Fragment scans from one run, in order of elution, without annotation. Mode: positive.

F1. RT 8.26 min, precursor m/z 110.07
# m/z,rel. int.
77.999,8
87.004,100
96.010,11
110.071,14

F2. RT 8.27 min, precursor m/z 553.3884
# m/z,rel. int.
83.050,8
89.060,4
95.086,6
109.101,5
163.148,4
173.132,5
175.148,5
177.164,5
187.148,7
189.164,12
193.122,6
201.163,12
203.179,5
205.158,14
327.231,5
389.320,5
407.330,100
435.325,33
453.336,39
535.433,16

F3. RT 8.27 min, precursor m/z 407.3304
# m/z,rel. int.
81.070,2
95.086,13
105.070,2
107.086,5
109.101,3
119.086,6
121.101,4
135.080,6
135.117,2
145.101,2
147.116,3
159.117,2
161.132,4
163.111,8
163.148,6
175.147,3
177.164,4
187.148,8
189.163,12
201.163,24
203.143,6
203.179,6
205.158,49
215.143,2
219.174,3
313.252,3
389.317,5
407.330,100

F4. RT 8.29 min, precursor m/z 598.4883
# m/z,rel. int.
85.102,14
87.045,5
89.060,100
117.091,9
133.086,94
177.112,41
211.242,7
221.138,11
283.175,7
327.202,6
343.321,6
371.227,55
581.462,55
598.489,50

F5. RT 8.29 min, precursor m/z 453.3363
# m/z,rel. int.
89.060,8
95.086,12
109.101,7
133.086,7
177.163,4
187.148,9
189.164,8
193.122,8
201.163,15
203.143,5
203.179,8
205.158,25
407.330,100
435.325,23
436.371,13
453.336,80

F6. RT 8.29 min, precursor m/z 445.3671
# m/z,rel. int.
83.086,4
163.112,6
165.091,100
191.106,5
203.107,4
205.122,9
427.357,24
445.369,19

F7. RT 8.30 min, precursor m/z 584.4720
# m/z,rel. int.
85.102,15
87.045,11
89.060,100
97.102,7
117.091,12
133.086,75
177.112,33
221.138,10
283.175,8
285.277,14
329.305,11
371.227,26
549.452,12
567.446,70

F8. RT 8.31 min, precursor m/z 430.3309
# m/z,rel. int.
120.081,60
166.086,100
430.332,12

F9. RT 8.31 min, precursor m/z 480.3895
# m/z,rel. int.
83.086,4
85.102,15
87.044,20
89.060,37
97.102,5
103.039,100
103.076,83
111.117,4
121.086,24
131.070,16
133.086,32
147.065,14
147.101,13
151.097,5
163.097,6
177.112,4
191.092,6
191.127,8
207.123,37
209.139,6
235.117,30
253.128,57
299.294,15
343.320,12
417.359,5
463.361,94
480.392,12

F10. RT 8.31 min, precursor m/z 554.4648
# m/z,rel. int.
85.102,14
89.060,100
117.091,4
133.086,98
177.112,41
211.242,8
221.138,10
239.148,8
283.175,8
327.201,94
343.321,6
371.099,4
408.333,12
436.329,4
454.338,5
537.436,70

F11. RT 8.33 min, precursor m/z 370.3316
# m/z,rel. int.
86.097,78
118.086,9
132.102,100
324.326,9

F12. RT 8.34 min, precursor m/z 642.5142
# m/z,rel. int.
83.086,5
85.102,17
87.045,6
89.060,100
97.102,7
117.091,9
133.086,78
177.112,35
221.138,9
299.294,14
343.320,11
415.253,14
625.488,55
642.515,66

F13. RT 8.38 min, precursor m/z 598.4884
# m/z,rel. int.
83.086,4
85.102,15
89.060,100
97.102,5
111.117,4
117.091,9
133.086,78
177.112,40
221.138,9
283.174,5
299.294,14
343.320,13
371.227,26
581.461,89
598.488,65

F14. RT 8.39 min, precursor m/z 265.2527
# m/z,rel. int.
81.070,14
83.086,12
85.101,2
93.070,5
95.086,17
97.101,13
107.086,5
109.101,13
111.080,3
111.117,6
121.101,15
123.117,7
135.117,15
137.132,4
149.133,10
151.148,4
163.148,6
165.164,4
177.164,4
191.179,2
247.242,34
265.252,100

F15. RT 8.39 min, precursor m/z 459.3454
# m/z,rel. int.
95.086,4
149.096,5
165.091,100
177.091,4
191.106,5
203.107,6
205.122,18
231.138,5
395.330,7
413.341,38
423.322,5
441.335,47
459.346,29

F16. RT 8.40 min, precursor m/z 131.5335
# m/z,rel. int.
87.005,6
88.005,100
97.010,72
106.015,5
115.964,28
116.972,6
121.966,6

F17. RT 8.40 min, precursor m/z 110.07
# m/z,rel. int.
77.999,4
87.005,100
96.010,17
110.072,37

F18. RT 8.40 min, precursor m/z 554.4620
# m/z,rel. int.
85.102,15
89.060,99
97.102,6
111.117,4
117.091,6
133.086,82
177.112,29
221.138,6
239.149,5
299.294,11
327.201,32
343.321,9
537.435,100
554.462,39

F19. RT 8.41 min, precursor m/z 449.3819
# m/z,rel. int.
85.102,14
89.060,100
97.102,4
133.086,72
151.097,6
177.112,17
239.148,39
299.294,5
449.378,34

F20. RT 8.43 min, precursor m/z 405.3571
# m/z,rel. int.
85.102,14
89.060,100
97.101,4
107.070,9
133.086,57
151.096,9
177.112,16
195.123,73
405.358,52

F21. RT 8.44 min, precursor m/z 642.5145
# m/z,rel. int.
83.086,5
85.102,15
87.045,6
89.060,100
97.102,6
111.117,4
117.091,11
133.086,79
177.112,32
221.138,10
283.175,4
299.293,13
327.201,4
343.320,10
415.253,13
625.488,64
642.516,84

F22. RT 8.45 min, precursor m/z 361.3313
# m/z,rel. int.
85.102,18
89.060,100
107.071,6
133.086,36
151.096,100
343.127,5
361.327,13

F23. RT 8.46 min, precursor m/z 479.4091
# m/z,rel. int.
81.070,15
83.086,2
89.060,4
95.086,8
97.102,5
98.984,9
109.101,5
121.101,6
123.117,10
133.101,3
135.117,3
137.132,2
141.127,37
155.143,4
181.159,18
199.169,6
245.227,4
259.241,10
285.258,4
321.279,19
397.383,14
415.393,24
425.377,4
433.403,29
435.420,5
443.390,16
461.398,48
479.409,100

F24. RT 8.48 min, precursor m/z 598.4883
# m/z,rel. int.
83.086,4
85.102,15
87.044,6
89.060,100
97.102,6
103.076,6
111.117,6
117.091,7
133.086,88
177.112,37
221.137,9
283.175,8
299.294,16
327.201,4
343.321,12
371.227,25
581.462,82
598.491,70

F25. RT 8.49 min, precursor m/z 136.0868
# m/z,rel. int.
83.061,4
93.045,2
94.065,2
95.061,38
96.069,23
109.076,27
119.061,5
136.087,100

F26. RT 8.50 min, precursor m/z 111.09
# m/z,rel. int.
88.005,67
94.066,3
97.010,52
106.015,4
111.092,100

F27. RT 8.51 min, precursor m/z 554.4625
# m/z,rel. int.
85.102,15
89.060,99
97.102,6
103.076,8
111.117,5
117.091,11
133.086,83
147.102,4
177.112,30
211.242,4
221.138,9
239.150,4
283.175,5
299.293,10
327.201,35
343.319,8
537.436,100
554.462,51

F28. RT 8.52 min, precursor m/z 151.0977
# m/z,rel. int.
82.066,3
83.061,7
84.056,5
87.005,8
89.060,3
95.086,3
109.076,10
110.072,49
111.079,64
113.964,3
123.080,3
124.087,13
134.071,9
151.098,100

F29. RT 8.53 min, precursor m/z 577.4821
# m/z,rel. int.
81.070,7
83.086,6
87.044,6
89.060,3
93.070,4
95.086,8
97.101,8
109.101,5
111.117,4
121.101,6
123.117,7
133.101,2
135.117,4
139.112,23
147.117,10
165.127,7
245.227,4
263.237,5
277.216,4
279.232,8
391.355,7
403.356,14
421.367,8
463.378,5
523.450,4
541.459,10
559.471,27
577.482,100

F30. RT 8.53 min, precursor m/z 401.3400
# m/z,rel. int.
133.101,7
157.101,4
365.321,14
383.330,100
401.340,48

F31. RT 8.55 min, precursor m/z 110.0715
# m/z,rel. int.
77.999,6
87.005,90
96.010,11
110.072,100

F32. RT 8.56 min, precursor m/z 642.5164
# m/z,rel. int.
85.102,18
87.045,11
89.060,100
97.102,5
111.117,4
117.091,19
133.086,91
177.112,40
221.138,12
299.294,10
343.321,10
415.253,15
625.488,50
642.520,73

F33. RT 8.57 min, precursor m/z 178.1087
# m/z,rel. int.
88.022,6
95.061,13
96.056,9
109.076,7
110.071,32
111.080,3
111.092,4
112.087,8
135.066,9
136.087,41
137.082,68
138.090,3
151.098,4
154.098,3
161.082,12
178.108,100

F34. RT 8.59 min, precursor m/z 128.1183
# m/z,rel. int.
85.077,33
111.092,100
128.118,15

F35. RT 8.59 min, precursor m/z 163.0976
# m/z,rel. int.
81.045,37
82.053,43
83.061,4
95.061,10
97.077,4
110.072,4
120.056,5
121.076,5
122.071,56
123.079,63
136.087,22
140.082,14
146.071,5
163.098,100

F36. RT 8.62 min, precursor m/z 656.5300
# m/z,rel. int.
83.086,4
85.102,13
87.045,6
89.060,100
97.102,7
111.117,5
115.076,5
117.091,20
133.086,75
175.133,5
177.112,33
221.138,8
233.175,5
313.310,15
357.335,9
415.253,13
639.504,59
656.530,74

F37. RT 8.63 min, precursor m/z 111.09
# m/z,rel. int.
83.061,1
84.081,1
88.005,28
94.066,3
96.056,1
96.069,1
97.010,19
111.092,100

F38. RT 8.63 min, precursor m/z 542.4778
# m/z,rel. int.
81.070,13
95.086,8
97.101,6
109.102,6
121.101,8
123.117,12
135.117,5
141.127,31
179.180,4
209.189,5
233.225,5
245.226,8
249.221,10
255.232,6
267.232,12
281.247,27
287.272,5
313.287,5
331.299,5
333.278,6
425.413,12
443.424,99
453.409,13
461.435,86
463.450,24
471.419,83
489.430,100
507.440,90

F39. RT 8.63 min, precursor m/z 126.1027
# m/z,rel. int.
81.045,2
82.066,7
83.061,6
84.056,3
84.069,2
84.081,5
85.040,2
85.077,31
86.084,8
96.081,4
97.076,2
98.072,2
99.092,3
109.076,37
111.079,2
126.103,100

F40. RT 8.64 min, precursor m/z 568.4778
# m/z,rel. int.
83.086,6
85.102,18
89.060,100
97.102,8
99.117,4
117.091,7
133.086,84
177.112,35
221.138,7
283.175,6
313.310,15
327.201,26
357.336,12
507.432,5
551.451,94
568.478,41

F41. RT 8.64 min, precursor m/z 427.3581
# m/z,rel. int.
95.086,9
109.101,10
133.101,7
165.091,9
391.334,16
409.346,100

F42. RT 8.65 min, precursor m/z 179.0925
# m/z,rel. int.
95.061,20
97.040,19
97.076,4
110.071,5
111.092,4
120.056,5
136.087,10
137.082,100
138.066,4
138.102,17
155.975,4
161.082,5
162.102,5
179.093,42

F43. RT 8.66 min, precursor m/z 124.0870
# m/z,rel. int.
80.050,4
81.045,9
82.053,5
82.066,1
83.025,1
83.056,9
83.061,27
97.076,10
107.061,13
124.087,100

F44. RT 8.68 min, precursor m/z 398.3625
# m/z,rel. int.
86.097,75
132.102,100
352.358,4
398.366,11

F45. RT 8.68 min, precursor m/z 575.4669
# m/z,rel. int.
81.070,19
83.086,5
93.070,4
95.086,27
99.081,4
109.101,14
121.101,10
123.117,10
135.117,5
137.133,11
139.112,5
173.133,6
277.216,12
279.232,43
389.339,22
391.357,5
427.355,4
441.366,5
447.346,6
461.361,31
463.382,5
521.435,4
539.446,21
557.455,100
575.459,76

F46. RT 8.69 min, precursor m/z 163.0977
# m/z,rel. int.
81.045,44
82.053,53
95.061,8
97.076,3
98.072,5
110.071,3
120.056,5
121.076,5
122.071,64
123.079,70
136.087,22
140.082,14
146.071,6
163.098,100

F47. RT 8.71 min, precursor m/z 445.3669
# m/z,rel. int.
83.086,8
97.102,5
111.117,4
149.096,6
163.112,6
165.091,100
191.107,9
203.107,7
205.122,16
219.139,6
231.138,5
427.357,56

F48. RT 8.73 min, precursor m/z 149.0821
# m/z,rel. int.
81.045,7
85.040,3
95.061,2
106.040,3
107.061,10
108.057,11
108.068,49
109.064,2
109.076,2
121.029,6
122.071,35
132.056,3
140.082,11
149.082,100

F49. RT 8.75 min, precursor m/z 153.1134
# m/z,rel. int.
85.077,16
95.061,16
110.071,29
111.080,22
111.092,28
112.087,100
136.087,23
153.113,90

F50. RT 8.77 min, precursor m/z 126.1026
# m/z,rel. int.
81.045,4
82.066,8
83.061,6
84.056,5
84.069,2
84.081,4
85.076,33
86.084,8
96.081,5
98.072,3
99.092,4
109.076,39
126.103,100

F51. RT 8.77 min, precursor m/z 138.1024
# m/z,rel. int.
80.050,5
81.045,3
82.066,3
83.061,7
84.056,1
84.081,2
94.065,5
95.061,14
96.056,5
96.069,2
96.081,6
97.040,5
97.076,27
98.084,3
110.072,3
111.056,2
111.092,6
120.056,1
121.076,19
138.102,100

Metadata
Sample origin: Homo sapiens
Instrument: Q Exactive
Sample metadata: material: feces; method: Q Exactive
Study: AMG SeedGrant
Keywords: fecal, American gut, uk gut
Repository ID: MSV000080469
